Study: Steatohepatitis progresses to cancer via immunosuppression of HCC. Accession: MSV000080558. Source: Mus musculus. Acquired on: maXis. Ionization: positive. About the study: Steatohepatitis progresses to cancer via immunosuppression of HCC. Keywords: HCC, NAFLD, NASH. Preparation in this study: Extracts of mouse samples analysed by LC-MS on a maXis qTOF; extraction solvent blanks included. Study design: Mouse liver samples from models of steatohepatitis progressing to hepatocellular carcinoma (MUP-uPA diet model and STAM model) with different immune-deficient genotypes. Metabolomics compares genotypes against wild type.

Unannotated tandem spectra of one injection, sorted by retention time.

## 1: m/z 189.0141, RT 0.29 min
mzs = np.array([80.085, 84.044, 84.081, 100.074, 101.077, 109.022, 112.110, 114.089, 115.083, 116.066, 116.104, 120.062, 124.022, 127.091, 128.068, 129.001, 130.001, 131.115, 133.059, 142.034, 142.082, 142.123, 143.112, 147.101, 149.011, 161.045, 162.015, 170.162, 171.146, 173.106, 179.036, 179.097, 179.127, 182.039, 185.094, 189.014])
intensities = np.array([13, 5, 16, 22, 5, 6, 6, 5, 6, 6, 6, 10, 7, 8, 6, 17, 6, 7, 9, 31, 6, 7, 6, 7, 8, 6, 9, 6, 45, 8, 11, 6, 6, 11, 6, 100])

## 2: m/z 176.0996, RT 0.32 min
mzs = np.array([84.079, 98.059, 112.073, 113.069, 114.054, 115.082, 116.069, 117.072, 130.096, 133.094, 140.071, 158.080, 159.074, 160.079, 176.098])
intensities = np.array([3, 5, 5, 14, 5, 5, 23, 3, 11, 3, 2, 7, 100, 5, 92])

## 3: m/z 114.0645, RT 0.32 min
mzs = np.array([84.078, 96.007, 114.064])
intensities = np.array([7, 9, 100])

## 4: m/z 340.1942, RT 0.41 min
mzs = np.array([86.096, 132.100, 133.104])
intensities = np.array([27, 100, 10])

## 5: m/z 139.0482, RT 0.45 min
mzs = np.array([95.056, 95.972, 98.973, 111.036, 116.986, 120.034, 120.993, 121.037, 121.062, 130.080, 134.992, 139.048])
intensities = np.array([2, 4, 3, 2, 2, 4, 2, 21, 1, 3, 4, 100])

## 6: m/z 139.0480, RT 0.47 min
mzs = np.array([98.974, 110.067, 110.959, 111.077, 116.981, 121.008, 121.038, 134.987, 137.043, 139.048])
intensities = np.array([27, 8, 4, 3, 6, 5, 35, 3, 14, 100])

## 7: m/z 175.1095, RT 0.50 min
mzs = np.array([84.041, 84.075, 84.954, 85.082, 98.976, 102.042, 114.101, 115.031, 118.085, 120.079, 127.086, 129.021, 129.100, 130.049, 130.085, 131.048, 131.976, 132.954, 137.959, 147.001, 147.109, 150.975, 151.039, 155.970, 156.980, 157.049, 157.096, 157.954, 159.047, 159.074, 168.978, 172.052, 173.123, 175.111])
intensities = np.array([26, 12, 10, 8, 10, 8, 8, 8, 86, 7, 8, 10, 52, 52, 31, 14, 7, 8, 8, 6, 17, 6, 10, 37, 8, 6, 18, 8, 7, 11, 9, 6, 28, 100])

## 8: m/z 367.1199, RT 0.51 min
mzs = np.array([84.043, 86.059, 130.095, 132.083, 136.071, 143.081, 147.111, 156.076, 158.075, 159.001, 159.026, 160.029, 170.995, 174.988, 175.050, 176.968, 201.010, 211.114, 216.995, 223.134, 223.156, 231.084, 233.150, 234.150, 239.949, 244.035, 265.055, 276.000, 283.070, 310.110, 310.140, 324.974, 348.122, 361.225, 365.071, 365.129])
intensities = np.array([3, 3, 3, 4, 5, 4, 3, 3, 3, 7, 100, 6, 3, 4, 3, 3, 3, 3, 4, 3, 3, 13, 3, 3, 2, 3, 8, 3, 2, 4, 3, 2, 2, 3, 13, 3])

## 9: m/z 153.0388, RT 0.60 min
mzs = np.array([82.039, 110.034, 128.968, 130.957, 131.960, 133.104, 135.021, 136.013, 136.031, 144.062, 153.038])
intensities = np.array([3, 3, 4, 4, 4, 4, 4, 5, 9, 4, 100])

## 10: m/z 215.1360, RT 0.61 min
mzs = np.array([101.109, 110.072, 111.043, 116.072, 129.101, 129.992, 130.082, 131.947, 132.098, 132.951, 137.070, 140.965, 142.952, 150.964, 152.061, 155.965, 157.078, 168.976, 173.958, 173.984, 177.035, 183.128, 187.112, 189.003, 191.082, 191.970, 192.033, 192.989, 193.128, 198.079, 201.040, 201.116, 204.131, 206.072, 209.978, 215.136])
intensities = np.array([4, 3, 3, 3, 7, 3, 5, 5, 4, 6, 8, 6, 7, 8, 3, 5, 4, 4, 4, 9, 4, 4, 5, 3, 3, 10, 4, 5, 5, 4, 5, 4, 3, 4, 7, 100])

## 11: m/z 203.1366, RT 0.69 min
mzs = np.array([84.045, 84.064, 86.095, 87.099, 107.051, 114.054, 115.082, 124.905, 129.101, 138.056, 141.100, 143.115, 144.064, 147.112, 150.963, 154.878, 155.971, 156.041, 157.130, 158.089, 168.061, 172.105, 173.967, 175.117, 178.974, 186.068, 186.088, 190.015, 194.127, 203.135])
intensities = np.array([2, 2, 100, 10, 3, 2, 2, 2, 2, 4, 2, 6, 2, 3, 3, 3, 3, 3, 3, 2, 2, 8, 3, 15, 2, 2, 2, 2, 2, 99])

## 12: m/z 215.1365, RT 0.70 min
mzs = np.array([84.051, 98.978, 110.071, 114.946, 120.079, 129.100, 130.081, 131.965, 132.956, 134.060, 140.013, 143.134, 149.958, 149.984, 150.966, 154.014, 155.974, 156.974, 158.937, 159.115, 170.214, 171.984, 173.980, 176.981, 180.060, 187.107, 191.966, 192.127, 192.243, 192.979, 199.140, 200.159, 203.005, 206.089, 209.982, 215.134])
intensities = np.array([8, 6, 8, 9, 7, 13, 8, 6, 43, 6, 7, 11, 9, 6, 17, 6, 37, 6, 6, 8, 11, 14, 60, 10, 8, 6, 16, 8, 6, 9, 6, 8, 6, 8, 19, 100])

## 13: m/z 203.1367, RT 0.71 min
mzs = np.array([86.096, 87.098, 114.051, 126.048, 136.073, 138.052, 139.998, 142.954, 143.122, 151.073, 155.977, 157.135, 158.119, 158.982, 168.061, 172.109, 173.112, 173.979, 183.115, 185.096, 186.075, 193.110, 194.114, 194.998, 197.038, 203.136])
intensities = np.array([78, 6, 3, 2, 2, 4, 3, 2, 2, 2, 5, 2, 5, 2, 2, 3, 2, 2, 2, 2, 2, 3, 2, 2, 2, 100])

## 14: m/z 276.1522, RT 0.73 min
mzs = np.array([99.061, 104.051, 109.027, 116.068, 120.067, 122.088, 129.100, 131.075, 132.954, 143.116, 147.049, 157.093, 159.023, 159.075, 159.110, 160.113, 171.108, 173.956, 187.105, 188.110, 189.005, 190.062, 191.968, 197.134, 201.113, 205.032, 232.015, 233.029, 234.996, 245.129, 258.138, 260.110, 261.088, 266.107, 274.184, 276.150])
intensities = np.array([17, 23, 15, 14, 24, 15, 27, 32, 17, 26, 19, 26, 21, 56, 100, 19, 24, 16, 34, 50, 38, 20, 14, 18, 18, 18, 15, 25, 20, 14, 17, 20, 39, 16, 15, 87])

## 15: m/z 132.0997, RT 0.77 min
mzs = np.array([85.025, 86.096, 87.100, 103.032, 112.028, 113.028, 115.039, 116.030, 129.031, 132.099])
intensities = np.array([5, 100, 5, 7, 8, 5, 8, 4, 6, 66])

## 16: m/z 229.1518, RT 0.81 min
mzs = np.array([84.078, 85.088, 86.097, 108.043, 108.991, 110.068, 110.977, 113.030, 128.088, 129.098, 130.963, 142.086, 145.097, 147.106, 149.010, 150.064, 155.002, 158.951, 160.012, 162.989, 166.960, 176.116, 182.025, 184.067, 184.959, 187.074, 187.997, 188.967, 196.065, 200.022, 209.094, 211.008, 219.006, 221.101, 221.145, 229.152])
intensities = np.array([3, 3, 3, 4, 4, 5, 3, 3, 4, 3, 3, 5, 3, 6, 3, 4, 4, 3, 4, 3, 3, 3, 3, 5, 3, 4, 5, 3, 3, 3, 3, 3, 4, 3, 3, 100])

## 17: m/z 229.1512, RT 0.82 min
mzs = np.array([82.066, 84.040, 84.083, 100.075, 113.035, 117.051, 124.082, 127.086, 129.062, 130.087, 131.055, 132.956, 133.963, 140.070, 141.062, 142.084, 146.965, 149.060, 158.078, 159.107, 167.097, 169.069, 171.101, 175.085, 178.011, 185.985, 189.008, 193.097, 194.084, 202.115, 211.144, 212.048, 212.101, 218.150, 221.142, 229.154])
intensities = np.array([6, 11, 6, 5, 23, 7, 5, 6, 5, 6, 5, 4, 7, 5, 8, 18, 5, 6, 4, 4, 7, 4, 6, 4, 6, 5, 6, 5, 7, 4, 6, 4, 7, 4, 9, 100])

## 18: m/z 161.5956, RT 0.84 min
mzs = np.array([98.056, 98.978, 112.997, 116.067, 116.983, 120.080, 130.061, 132.077, 142.083, 143.091, 144.977, 145.010, 149.021, 153.086, 159.099])
intensities = np.array([4, 18, 7, 27, 15, 100, 8, 22, 17, 7, 10, 12, 9, 23, 6])

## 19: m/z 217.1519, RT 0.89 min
mzs = np.array([84.083, 86.065, 86.095, 87.102, 98.974, 102.038, 116.983, 129.105, 132.955, 133.049, 142.085, 143.119, 147.113, 150.968, 155.972, 156.012, 156.178, 157.127, 160.037, 171.077, 173.013, 173.925, 173.982, 174.960, 174.984, 181.123, 184.050, 186.130, 192.977, 195.012, 198.071, 199.103, 200.136, 205.054, 208.142, 217.152])
intensities = np.array([5, 4, 7, 9, 9, 7, 8, 9, 9, 4, 4, 6, 6, 8, 50, 4, 5, 7, 4, 5, 4, 4, 40, 6, 5, 5, 4, 7, 7, 8, 6, 4, 4, 4, 4, 100])

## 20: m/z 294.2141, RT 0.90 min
mzs = np.array([84.080, 98.098, 118.944, 126.055, 129.098, 132.957, 138.051, 144.956, 162.974, 165.051, 168.065, 174.972, 186.962, 191.000, 198.088, 198.967, 202.991, 204.981, 206.117, 207.116, 216.076, 223.136, 225.117, 225.208, 230.135, 233.004, 236.056, 237.092, 246.983, 250.115, 258.130, 276.138, 277.146, 277.184, 279.092, 294.214])
intensities = np.array([46, 7, 7, 7, 13, 12, 18, 7, 7, 19, 7, 18, 20, 11, 7, 8, 6, 20, 88, 30, 11, 9, 8, 8, 16, 11, 7, 7, 13, 9, 9, 17, 18, 38, 10, 100])

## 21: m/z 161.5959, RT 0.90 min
mzs = np.array([81.071, 84.960, 98.971, 101.021, 103.051, 109.042, 114.947, 116.062, 119.011, 119.060, 120.079, 121.084, 132.075, 137.049, 137.991, 139.997, 141.954, 142.088, 143.089, 144.066, 145.000])
intensities = np.array([6, 10, 12, 14, 20, 6, 7, 8, 7, 8, 100, 15, 11, 7, 6, 6, 5, 6, 9, 8, 8])

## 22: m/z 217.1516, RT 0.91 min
mzs = np.array([86.096, 89.068, 112.073, 118.083, 130.083, 132.958, 138.092, 141.047, 142.951, 143.117, 147.111, 149.021, 150.964, 153.101, 155.024, 155.973, 156.088, 157.130, 159.111, 161.025, 172.133, 173.983, 174.083, 174.961, 174.984, 177.005, 184.181, 188.122, 190.000, 192.976, 194.984, 198.032, 201.120, 208.139, 210.969, 217.153])
intensities = np.array([10, 3, 3, 4, 2, 10, 2, 2, 4, 4, 4, 3, 5, 2, 2, 21, 3, 2, 2, 2, 2, 24, 2, 5, 4, 3, 3, 3, 3, 5, 2, 2, 4, 3, 2, 100])

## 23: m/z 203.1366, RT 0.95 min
mzs = np.array([84.078, 86.096, 87.099, 98.973, 110.021, 111.983, 112.971, 118.082, 120.079, 126.051, 129.099, 133.082, 138.096, 141.104, 144.086, 155.972, 157.133, 163.014, 173.113, 173.982, 175.084, 175.117, 175.983, 179.111, 179.143, 203.136])
intensities = np.array([3, 100, 6, 3, 2, 5, 3, 2, 2, 3, 4, 3, 3, 2, 3, 8, 2, 3, 2, 10, 2, 17, 3, 2, 2, 75])

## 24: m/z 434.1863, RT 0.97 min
mzs = np.array([129.040, 129.100, 130.050, 137.043, 139.058, 147.073, 153.100, 158.066, 169.093, 170.128, 183.113, 185.059, 201.064, 206.051, 207.086, 232.126, 233.083, 240.896, 261.033, 262.107, 265.048, 281.086, 289.175, 290.088, 291.183, 306.126, 323.141, 343.158, 352.022, 387.239, 416.184, 431.213, 432.191, 432.235, 432.275, 434.187])
intensities = np.array([4, 8, 3, 5, 4, 5, 3, 4, 13, 3, 4, 3, 6, 5, 3, 6, 4, 4, 3, 3, 3, 4, 4, 3, 4, 5, 4, 5, 4, 3, 4, 3, 3, 12, 8, 100])

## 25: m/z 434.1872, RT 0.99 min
mzs = np.array([84.080, 101.103, 131.077, 139.081, 148.058, 159.054, 169.092, 175.115, 180.152, 185.142, 186.093, 186.933, 201.069, 204.058, 206.041, 225.179, 241.181, 247.127, 257.097, 266.097, 268.051, 273.109, 291.102, 294.120, 317.109, 319.154, 323.151, 350.231, 371.175, 417.105, 417.152, 418.169, 432.136, 432.211, 432.246, 434.186])
intensities = np.array([3, 3, 3, 3, 6, 4, 7, 3, 3, 3, 3, 2, 5, 3, 3, 3, 4, 4, 3, 3, 3, 4, 3, 3, 4, 3, 7, 3, 3, 3, 6, 3, 5, 7, 25, 100])

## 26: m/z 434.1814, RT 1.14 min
mzs = np.array([84.080, 89.104, 110.063, 120.081, 121.081, 127.083, 129.104, 137.044, 138.047, 147.112, 152.052, 159.113, 161.056, 168.147, 169.092, 171.055, 186.083, 201.067, 217.147, 220.108, 231.039, 235.054, 255.201, 267.080, 269.085, 295.197, 323.165, 361.894, 368.132, 372.094, 392.172, 403.188, 416.175, 432.217, 432.252, 432.292])
intensities = np.array([5, 4, 3, 4, 5, 8, 4, 100, 4, 6, 4, 5, 3, 3, 7, 3, 5, 12, 4, 4, 3, 8, 4, 4, 17, 4, 7, 4, 4, 4, 8, 4, 4, 5, 5, 9])

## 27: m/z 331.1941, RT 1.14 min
mzs = np.array([86.862, 120.080, 129.099, 130.048, 131.075, 147.073, 154.045, 156.067, 157.133, 159.092, 166.084, 167.087, 171.142, 173.124, 177.052, 184.950, 187.101, 196.030, 198.094, 199.107, 201.083, 216.103, 217.085, 221.010, 229.115, 234.145, 235.142, 244.030, 246.047, 258.096, 260.153, 267.071, 285.282, 316.150, 323.673, 331.194])
intensities = np.array([5, 56, 7, 6, 4, 41, 4, 4, 6, 4, 100, 9, 6, 8, 5, 4, 4, 5, 8, 4, 4, 4, 13, 4, 10, 4, 4, 5, 4, 5, 13, 5, 8, 8, 5, 11])

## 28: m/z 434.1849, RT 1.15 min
mzs = np.array([128.089, 129.099, 137.045, 138.048, 143.111, 151.086, 158.091, 169.096, 174.089, 175.963, 190.051, 196.144, 201.040, 201.064, 205.121, 217.152, 218.078, 231.088, 244.096, 255.977, 267.181, 277.153, 315.160, 323.148, 326.933, 332.168, 351.671, 352.109, 352.418, 374.158, 375.173, 392.181, 416.202, 417.188, 432.241, 434.186])
intensities = np.array([3, 7, 29, 7, 3, 5, 3, 9, 3, 3, 4, 3, 4, 6, 3, 4, 3, 5, 3, 4, 3, 3, 4, 4, 4, 5, 5, 3, 3, 7, 5, 14, 5, 4, 10, 100])

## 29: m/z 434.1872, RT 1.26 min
mzs = np.array([127.084, 130.083, 132.104, 141.100, 152.024, 152.056, 159.057, 159.112, 169.089, 170.045, 173.095, 175.087, 201.063, 204.103, 215.185, 220.106, 226.118, 228.128, 231.133, 240.179, 272.112, 280.885, 289.165, 301.166, 306.127, 323.160, 337.205, 385.183, 392.182, 396.692, 416.181, 419.155, 432.216, 432.248, 432.278, 434.186])
intensities = np.array([4, 3, 6, 3, 3, 4, 6, 3, 6, 4, 3, 4, 7, 5, 5, 3, 7, 3, 4, 3, 9, 3, 5, 4, 8, 7, 3, 3, 7, 3, 4, 3, 4, 5, 3, 100])

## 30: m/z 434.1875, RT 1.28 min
mzs = np.array([80.046, 86.095, 129.100, 130.998, 132.098, 139.053, 139.085, 153.060, 169.093, 173.090, 189.119, 197.150, 199.141, 201.064, 201.126, 204.141, 215.084, 240.175, 250.129, 258.198, 281.153, 288.035, 289.170, 307.291, 313.214, 319.141, 323.150, 355.189, 375.136, 392.170, 406.060, 416.175, 432.204, 432.230, 432.288, 434.184])
intensities = np.array([3, 4, 5, 3, 3, 4, 3, 4, 8, 3, 4, 3, 4, 8, 3, 3, 4, 5, 3, 5, 3, 4, 5, 3, 4, 3, 3, 3, 5, 3, 3, 4, 3, 4, 8, 100])

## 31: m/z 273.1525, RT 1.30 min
mzs = np.array([86.096, 109.099, 111.982, 116.070, 123.044, 129.099, 136.071, 146.090, 147.110, 159.026, 159.111, 161.072, 167.077, 173.091, 175.116, 189.106, 190.014, 197.128, 198.059, 198.135, 209.100, 211.150, 215.988, 220.926, 223.058, 224.085, 241.083, 243.106, 246.122, 253.090, 254.009, 257.939, 259.125, 262.147, 267.107, 273.156])
intensities = np.array([56, 38, 30, 32, 44, 31, 52, 38, 38, 100, 88, 31, 38, 88, 51, 32, 31, 52, 31, 35, 36, 48, 31, 36, 31, 31, 52, 34, 32, 35, 39, 35, 47, 35, 31, 32])

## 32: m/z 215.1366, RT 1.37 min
mzs = np.array([84.960, 90.054, 98.976, 100.992, 106.051, 107.050, 111.979, 115.037, 123.020, 126.087, 131.929, 131.970, 132.957, 142.951, 143.076, 150.967, 155.973, 156.072, 157.027, 157.085, 160.044, 168.993, 170.098, 173.981, 174.039, 174.984, 175.109, 191.975, 191.999, 192.050, 197.079, 202.058, 205.145, 209.976, 210.991, 215.136])
intensities = np.array([21, 8, 13, 8, 9, 8, 10, 10, 12, 8, 9, 8, 100, 20, 9, 34, 60, 8, 11, 11, 10, 9, 10, 66, 10, 16, 9, 18, 12, 11, 8, 13, 9, 35, 9, 88])

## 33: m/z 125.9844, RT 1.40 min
mzs = np.array([84.958, 102.969, 109.025, 125.985])
intensities = np.array([100, 21, 10, 9])

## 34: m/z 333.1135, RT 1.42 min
mzs = np.array([86.099, 117.075, 123.991, 129.100, 138.086, 139.021, 147.077, 147.115, 149.060, 157.094, 159.110, 171.074, 171.108, 173.126, 175.110, 178.088, 186.078, 196.022, 201.121, 211.119, 217.054, 229.113, 231.023, 253.061, 258.074, 261.022, 266.130, 275.114, 291.137, 295.164, 311.258, 317.089, 329.139, 331.050, 331.264, 333.114])
intensities = np.array([18, 17, 13, 20, 12, 20, 15, 18, 16, 16, 13, 16, 14, 13, 14, 22, 14, 14, 21, 15, 15, 13, 15, 13, 15, 15, 19, 13, 14, 14, 13, 13, 15, 13, 14, 100])

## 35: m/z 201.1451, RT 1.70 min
mzs = np.array([86.096, 87.098, 112.083, 115.084, 116.069, 130.092, 133.096, 156.111, 158.091, 175.117, 176.118, 195.017, 199.174, 201.145])
intensities = np.array([100, 5, 3, 3, 8, 3, 4, 6, 5, 43, 5, 3, 4, 63])

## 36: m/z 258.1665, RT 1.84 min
mzs = np.array([86.096, 87.097, 101.067, 112.084, 116.068, 129.064, 129.099, 130.085, 131.116, 138.089, 147.110, 155.074, 155.115, 156.075, 158.089, 159.101, 167.080, 170.057, 175.116, 182.129, 183.111, 185.161, 189.124, 197.124, 199.178, 200.140, 210.120, 213.156, 214.150, 225.100, 242.146, 244.132, 244.163, 250.152, 251.123, 258.167])
intensities = np.array([100, 5, 3, 3, 6, 4, 6, 8, 3, 7, 10, 3, 3, 8, 12, 3, 3, 4, 28, 5, 19, 4, 4, 6, 4, 4, 5, 6, 3, 4, 15, 3, 5, 5, 4, 87])

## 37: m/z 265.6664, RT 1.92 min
mzs = np.array([84.079, 86.096, 87.098, 102.053, 110.068, 116.070, 120.079, 129.064, 129.100, 136.073, 137.061, 143.116, 147.113, 150.055, 152.053, 156.072, 156.109, 157.131, 159.090, 166.085, 175.116, 176.118, 197.125, 198.133, 199.178, 201.119, 201.142, 210.119, 215.138, 228.175, 229.111, 250.106, 250.145, 253.127, 257.165, 264.141])
intensities = np.array([6, 100, 12, 6, 6, 4, 16, 5, 10, 3, 6, 7, 6, 4, 4, 8, 3, 5, 4, 3, 64, 5, 25, 4, 7, 4, 3, 3, 8, 5, 5, 4, 6, 5, 5, 17])

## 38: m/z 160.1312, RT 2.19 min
mzs = np.array([86.096, 87.096, 98.973, 116.986, 118.059, 143.104, 160.131])
intensities = np.array([91, 7, 3, 2, 2, 2, 100])

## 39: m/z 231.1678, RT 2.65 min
mzs = np.array([86.096, 95.083, 98.066, 112.106, 115.052, 129.096, 132.076, 133.103, 134.102, 135.113, 140.079, 151.107, 152.058, 152.121, 156.053, 157.129, 160.130, 161.135, 163.144, 173.123, 175.144, 185.128, 187.005, 194.120, 195.106, 195.131, 203.033, 205.096, 212.134, 213.135, 231.167])
intensities = np.array([60, 6, 6, 4, 5, 4, 6, 17, 5, 5, 7, 8, 6, 11, 4, 21, 100, 6, 4, 6, 5, 10, 6, 10, 9, 4, 4, 8, 6, 7, 62])

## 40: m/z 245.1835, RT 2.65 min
mzs = np.array([86.095, 98.974, 120.087, 129.105, 130.087, 133.099, 137.095, 138.096, 146.115, 149.093, 152.068, 152.117, 155.061, 162.103, 163.052, 166.093, 171.144, 179.074, 179.108, 180.107, 190.066, 190.081, 195.024, 197.150, 200.024, 208.107, 211.126, 212.144, 218.030, 222.089, 223.024, 223.083, 224.071, 226.113, 227.117, 245.182])
intensities = np.array([49, 8, 41, 10, 9, 23, 15, 14, 34, 10, 8, 12, 10, 8, 8, 43, 15, 9, 17, 63, 9, 8, 11, 10, 9, 27, 11, 8, 9, 11, 12, 8, 12, 100, 24, 97])
